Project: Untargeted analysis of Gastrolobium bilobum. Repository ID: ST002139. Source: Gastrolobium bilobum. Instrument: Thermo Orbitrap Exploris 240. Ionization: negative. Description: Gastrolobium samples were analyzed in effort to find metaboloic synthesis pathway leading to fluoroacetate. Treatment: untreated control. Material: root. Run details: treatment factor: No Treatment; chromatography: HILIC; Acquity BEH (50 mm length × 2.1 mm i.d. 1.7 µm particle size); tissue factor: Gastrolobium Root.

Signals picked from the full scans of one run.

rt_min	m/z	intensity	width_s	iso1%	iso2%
1.22	367.957	1.9e5	4	18	-
1.22	403.008	4.4e4	1	-	-
1.22	392.980	2.1e5	3	20	-
1.22	188.895	8.8e4	4	-	-
1.22	122.894	4.4e4	7	-	-
1.23	89.024	5.5e5	3	-	-
1.23	183.848	5.0e4	1	-	-
1.23	365.960	2.8e5	3	-	-
1.23	68.996	1.2e5	1	-	-
1.23	182.993	9.3e4	1	-	-
1.23	346.978	4.6e4	1	-	-
1.23	224.909	3.6e5	5	-	-
1.23	195.855	7.8e4	5	-	-
1.23	228.905	5.4e4	4	-	-
1.23	321.904	4.4e4	4	-	-
1.23	375.989	4.4e4	4	-	-
1.23	210.867	8.8e4	5	-	-
1.23	144.992	4.5e4	5	-	-
1.24	159.879	7.5e4	3	-	-
1.24	353.849	6.6e4	5	-	-
1.24	506.188	5.7e4	2	-	-
1.24	163.986	5.5e4	18	-	-
1.24	387.842	4.5e4	4	-	-
1.24	251.021	4.3e4	7	-	-
1.24	185.866	3.1e5	6	-	-
1.24	408.823	5.8e4	4	-	-
1.24	182.978	5.5e4	6	-	-
1.24	297.153	4.3e4	5	-	-
1.24	192.929	1.4e5	14	-	-
1.24	68.002	1.2e5	3	-	-
1.24	307.856	6.9e4	7	-	-
1.24	161.876	4.9e4	5	-	-
1.24	188.862	1.4e5	5	-	-
1.24	186.864	6.0e4	5	-	-
1.25	238.858	4.5e4	4	-	-
1.25	146.923	1.1e5	10	-	-
1.25	184.993	4.8e4	8	-	-
1.25	340.837	1.1e5	5	-	-
1.25	226.909	1.1e5	4	-	-
1.25	153.900	8.1e4	4	-	-
